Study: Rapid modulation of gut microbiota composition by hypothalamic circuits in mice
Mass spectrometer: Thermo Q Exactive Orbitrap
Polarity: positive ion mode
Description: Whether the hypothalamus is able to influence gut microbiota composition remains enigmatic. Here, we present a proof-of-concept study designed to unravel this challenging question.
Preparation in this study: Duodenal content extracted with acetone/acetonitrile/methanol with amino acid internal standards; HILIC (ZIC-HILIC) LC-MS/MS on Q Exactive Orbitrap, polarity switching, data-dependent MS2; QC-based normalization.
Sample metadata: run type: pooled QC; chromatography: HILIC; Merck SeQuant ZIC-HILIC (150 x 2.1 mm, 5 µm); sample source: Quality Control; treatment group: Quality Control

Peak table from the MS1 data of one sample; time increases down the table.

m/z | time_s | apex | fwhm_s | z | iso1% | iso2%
79.0213 | 1723 | 2.7e4 | 80 | - | - | -
400.3206 | 1723 | 2.6e4 | 77 | - | - | -
848.7661 | 1723 | 2.5e4 | 35 | - | - | -
61.0399 | 1726 | 3.7e5 | 22 | - | - | -
172.9562 | 1726 | 3.7e5 | 180 | - | - | -
110.0200 | 1726 | 3.1e5 | 138 | - | - | -
211.9517 | 1726 | 6.4e4 | 145 | - | - | -
81.0483 | 1726 | 5.7e4 | 67 | - | - | -
108.0574 | 1726 | 4.7e4 | 39 | - | - | -
97.0634 | 1726 | 4.2e4 | 39 | - | - | -
215.9839 | 1726 | 3.3e4 | 19 | - | - | -
89.5066 | 1726 | 2.9e4 | 29 | - | - | -
252.9782 | 1726 | 2.6e4 | 99 | - | - | -
90.0549 | 1729 | 9.6e5 | 22 | - | - | -
102.0913 | 1729 | 8.9e5 | 116 | - | - | -
72.0808 | 1729 | 3.2e5 | 19 | - | - | -
84.0442 | 1729 | 7.5e4 | 22 | - | - | -
61.0480 | 1729 | 3.3e4 | 64 | - | - | -
351.8318 | 1729 | 3.1e4 | 115 | - | - | -
197.9799 | 1729 | 3.1e4 | 138 | - | - | -
300.2890 | 1729 | 2.8e4 | 167 | - | - | -
212.9857 | 1729 | 2.6e4 | 186 | - | - | -
111.0202 | 1735 | 3.2e4 | 141 | - | - | -
84.0840 | 1735 | 2.5e4 | 51 | - | - | -
79.0292 | 1739 | 4.8e5 | 19 | - | - | -
130.1592 | 1742 | 6.4e5 | 19 | - | - | -
84.0442 | 1742 | 7.6e4 | 16 | - | - | -
61.0399 | 1745 | 3.6e5 | 58 | - | - | -
79.9898 | 1745 | 3.5e5 | 19 | - | - | -
130.0499 | 1745 | 8.8e4 | 122 | - | - | -
234.9098 | 1745 | 3.0e4 | 51 | - | - | -
256.2632 | 1745 | 2.5e4 | 83 | - | - | -
84.0574 | 1748 | 9.2e5 | 26 | 1 | 6 | -
107.9668 | 1748 | 7.0e5 | 93 | - | - | -
81.0427 | 1748 | 1.1e5 | 35 | - | - | -
81.0643 | 1748 | 5.3e4 | 106 | - | - | -
110.5217 | 1748 | 4.3e4 | 55 | - | - | -
188.9270 | 1748 | 3.7e4 | 106 | - | - | -
218.8915 | 1748 | 2.9e4 | 64 | - | - | -
182.9377 | 1748 | 2.5e4 | 148 | - | - | -
230.9147 | 1751 | 2.2e5 | 186 | - | - | -
246.8887 | 1751 | 3.5e4 | 190 | - | - | -
167.0562 | 1751 | 2.5e4 | 90 | - | - | -
116.0706 | 1755 | 1.0e6 | 32 | - | - | -
102.0913 | 1755 | 9.8e5 | 61 | 1 | 6 | -
84.0574 | 1755 | 9.7e5 | 16 | 1 | 6 | -
60.0447 | 1755 | 7.9e5 | 13 | - | - | -
72.0808 | 1755 | 3.9e5 | 200 | - | - | -
83.0400 | 1755 | 3.7e5 | 42 | - | - | -
83.0686 | 1755 | 7.8e4 | 54 | - | - | -
81.0251 | 1755 | 5.4e4 | 125 | - | - | -
758.5674 | 1755 | 4.8e4 | 42 | 1 | 31 | -
502.4978 | 1755 | 4.0e4 | 67 | - | - | -
82.0654 | 1755 | 3.2e4 | 29 | - | - | -
353.8290 | 1755 | 2.7e4 | 109 | - | - | -
140.0704 | 1755 | 2.5e4 | 45 | - | - | -
90.0549 | 1758 | 8.5e5 | 26 | - | - | -
67.0418 | 1758 | 4.3e5 | 77 | - | - | -
102.0662 | 1758 | 8.4e4 | 122 | - | - | -
83.0730 | 1758 | 4.6e4 | 54 | - | - | -
191.8852 | 1758 | 3.7e4 | 42 | - | - | -
242.8915 | 1758 | 2.5e4 | 141 | - | - | -
60.0446 | 1761 | 6.9e5 | 22 | - | - | -
136.0869 | 1767 | 7.7e4 | 22 | - | - | -
124.0869 | 1767 | 6.5e4 | 19 | - | - | -
137.0820 | 1767 | 6.1e4 | 26 | - | - | -
110.0714 | 1767 | 3.6e4 | 26 | - | - | -
138.1025 | 1767 | 2.7e4 | 19 | - | - | -
83.0813 | 1771 | 2.0e5 | 22 | - | - | -
98.0712 | 1771 | 1.2e5 | 13 | - | - | -
122.0712 | 1771 | 4.6e4 | 26 | - | - | -
83.0629 | 1774 | 5.4e5 | 26 | - | - | -
90.0549 | 1777 | 9.0e5 | 19 | - | - | -
369.3510 | 1777 | 3.4e4 | 87 | - | - | -
215.9838 | 1780 | 3.0e4 | 19 | - | - | -
105.0423 | 1783 | 9.5e5 | 22 | - | - | -
84.0442 | 1787 | 5.7e4 | 16 | - | - | -
110.0598 | 1787 | 2.6e4 | 22 | - | - | -
116.0705 | 1790 | 1.1e6 | 19 | - | - | -
74.0964 | 1790 | 9.4e5 | 48 | - | - | -
90.0549 | 1790 | 8.9e5 | 22 | - | - | -
82.0481 | 1790 | 7.5e5 | 35 | - | - | -
88.0756 | 1790 | 4.4e5 | 19 | - | - | -
96.0637 | 1793 | 4.3e5 | 68 | - | - | -
66.0340 | 1793 | 1.7e5 | 45 | - | - | -
124.0756 | 1793 | 6.8e4 | 122 | - | - | -
81.0424 | 1796 | 1.1e5 | 39 | - | - | -
108.0573 | 1799 | 3.0e4 | 16 | - | - | -
84.0574 | 1803 | 4.9e5 | 16 | - | - | -
83.0404 | 1803 | 1.9e5 | 32 | - | - | -
96.0573 | 1803 | 5.8e4 | 19 | - | - | -
105.0424 | 1806 | 1.0e6 | 16 | - | - | -
130.1590 | 1809 | 7.3e5 | 55 | - | - | -
83.0804 | 1809 | 1.8e5 | 26 | - | - | -
82.0526 | 1809 | 7.9e4 | 23 | - | - | -
95.0634 | 1809 | 5.4e4 | 61 | - | - | -
84.0441 | 1809 | 5.1e4 | 16 | - | - | -
88.0756 | 1812 | 4.9e5 | 19 | - | - | -
94.0525 | 1812 | 4.7e5 | 42 | - | - | -
79.9898 | 1812 | 3.9e5 | 23 | - | - | -
116.0706 | 1819 | 1.3e6 | 36 | - | - | -
84.0807 | 1819 | 1.2e6 | 26 | - | - | -
88.0392 | 1819 | 8.8e5 | 174 | - | - | -
96.0573 | 1819 | 5.1e4 | 16 | - | - | -
123.0552 | 1822 | 3.2e5 | 78 | - | - | -
61.0399 | 1822 | 1.6e5 | 36 | - | - | -
88.0756 | 1829 | 4.6e5 | 13 | - | - | -
79.9898 | 1829 | 3.2e5 | 13 | - | - | -
67.0420 | 1832 | 2.1e5 | 19 | - | - | -
105.0423 | 1835 | 8.9e5 | 13 | - | - | -
74.0965 | 1841 | 8.5e5 | 16 | - | - | -
102.0913 | 1841 | 4.5e5 | 45 | - | - | -
96.0637 | 1841 | 4.1e5 | 36 | - | - | -
61.0399 | 1845 | 1.4e5 | 26 | - | - | -
82.0481 | 1851 | 6.3e5 | 26 | - | - | -
90.0549 | 1854 | 1.0e6 | 32 | - | - | -
83.0806 | 1854 | 1.7e5 | 75 | - | - | -
84.0574 | 1858 | 4.8e5 | 45 | - | - | -
79.9898 | 1858 | 3.4e5 | 45 | - | - | -
96.0574 | 1861 | 5.2e4 | 36 | - | - | -
114.0703 | 1861 | 2.8e4 | 45 | - | - | -
81.0473 | 1864 | 1.0e5 | 29 | - | - | -
116.0706 | 1867 | 1.2e6 | 39 | - | - | -
84.0807 | 1867 | 1.1e6 | 42 | - | - | -
90.0549 | 1867 | 1.0e6 | 13 | - | - | -
130.1590 | 1867 | 9.3e5 | 58 | - | - | -
88.0393 | 1867 | 9.0e5 | 49 | - | - | -
74.0965 | 1867 | 8.8e5 | 26 | - | - | -
146.9803 | 1867 | 8.1e5 | 97 | - | - | -
82.0481 | 1867 | 7.3e5 | 33 | - | - | -
137.0457 | 1867 | 3.6e5 | 32 | - | - | -
60.0447 | 1867 | 3.4e5 | 39 | - | - | -
76.0393 | 1867 | 2.0e5 | 75 | - | - | -
108.0682 | 1871 | 6.3e5 | 58 | - | - | -
83.0410 | 1871 | 7.5e4 | 20 | - | - | -
116.0706 | 1880 | 1.1e6 | 13 | - | - | -
94.0525 | 1880 | 4.0e5 | 45 | - | - | -
82.0526 | 1880 | 7.9e4 | 36 | - | - | -
130.1590 | 1890 | 1.1e6 | 23 | - | - | -
84.0443 | 1890 | 7.5e4 | 58 | - | - | -
84.0807 | 1893 | 1.2e6 | 29 | - | - | -
118.0862 | 1893 | 1.1e6 | 197 | - | - | -
90.0549 | 1893 | 1.0e6 | 26 | - | - | -
151.0614 | 1893 | 9.8e5 | 23 | - | - | -
146.9802 | 1893 | 9.6e5 | 23 | - | - | -
74.0964 | 1893 | 8.8e5 | 23 | - | - | -
82.0481 | 1893 | 7.4e5 | 23 | - | - | -
88.0756 | 1893 | 5.0e5 | 88 | - | - | -
84.0573 | 1893 | 4.3e5 | 10 | - | - | -
107.9668 | 1893 | 4.2e5 | 68 | - | - | -
105.0423 | 1897 | 9.8e5 | 13 | - | - | -
88.0393 | 1897 | 9.3e5 | 20 | - | - | -
83.0403 | 1900 | 1.6e5 | 71 | - | - | -
116.0706 | 1903 | 1.2e6 | 45 | - | - | -
94.0525 | 1903 | 4.6e5 | 23 | - | - | -
61.0399 | 1903 | 1.5e5 | 26 | - | - | -
90.0549 | 1906 | 1.1e6 | 32 | - | - | -
105.0423 | 1906 | 1.1e6 | 16 | - | - | -
74.0964 | 1906 | 9.8e5 | 29 | - | - | -
88.0392 | 1906 | 9.5e5 | 16 | - | - | -
84.0574 | 1906 | 5.3e5 | 55 | - | - | -
102.0913 | 1906 | 4.9e5 | 55 | - | - | -
79.9898 | 1906 | 3.6e5 | 45 | - | - | -
66.0340 | 1906 | 1.7e5 | 20 | - | - | -
95.0635 | 1906 | 5.3e4 | 78 | - | - | -
81.0646 | 1906 | 4.8e4 | 33 | - | - | -
108.0572 | 1906 | 2.7e4 | 13 | - | - | -
130.1590 | 1910 | 1.1e6 | 19 | - | - | -
84.0807 | 1919 | 1.2e6 | 26 | - | - | -
146.9803 | 1919 | 1.1e6 | 23 | - | - | -
151.0614 | 1919 | 9.8e5 | 29 | - | - | -
82.0481 | 1919 | 7.6e5 | 68 | 1 | 6 | -
137.0457 | 1919 | 3.9e5 | 29 | - | - | -
66.0340 | 1919 | 1.6e5 | 23 | - | - | -
96.0574 | 1919 | 6.1e4 | 78 | - | - | -
108.0573 | 1919 | 3.1e4 | 13 | - | - | -
67.0419 | 1926 | 2.5e5 | 26 | - | - | -
83.0806 | 1929 | 1.8e5 | 36 | - | - | -
83.0393 | 1929 | 1.0e5 | 36 | - | - | -
84.0443 | 1929 | 8.4e4 | 36 | - | - | -
102.0913 | 1932 | 4.9e5 | 26 | - | - | -
98.0600 | 1932 | 3.1e5 | 181 | - | - | -
61.0399 | 1932 | 1.5e5 | 39 | - | - | -
82.0526 | 1932 | 7.0e4 | 13 | - | - | -
82.0526 | 1949 | 7.9e4 | 19 | - | - | -
118.0863 | 1955 | 1.0e6 | 29 | - | - | -
74.0965 | 1955 | 9.1e5 | 39 | - | - | -
86.0599 | 1955 | 5.4e5 | 245 | - | - | -
84.0574 | 1955 | 4.9e5 | 23 | - | - | -
72.0809 | 1955 | 3.1e5 | 16 | - | - | -
66.0340 | 1955 | 1.7e5 | 29 | - | - | -
83.0396 | 1955 | 1.5e5 | 13 | - | - | -
83.0804 | 1955 | 1.4e5 | 32 | - | - | -
96.0574 | 1955 | 5.4e4 | 16 | - | - | -
66.0340 | 1968 | 1.6e5 | 16 | - | - | -
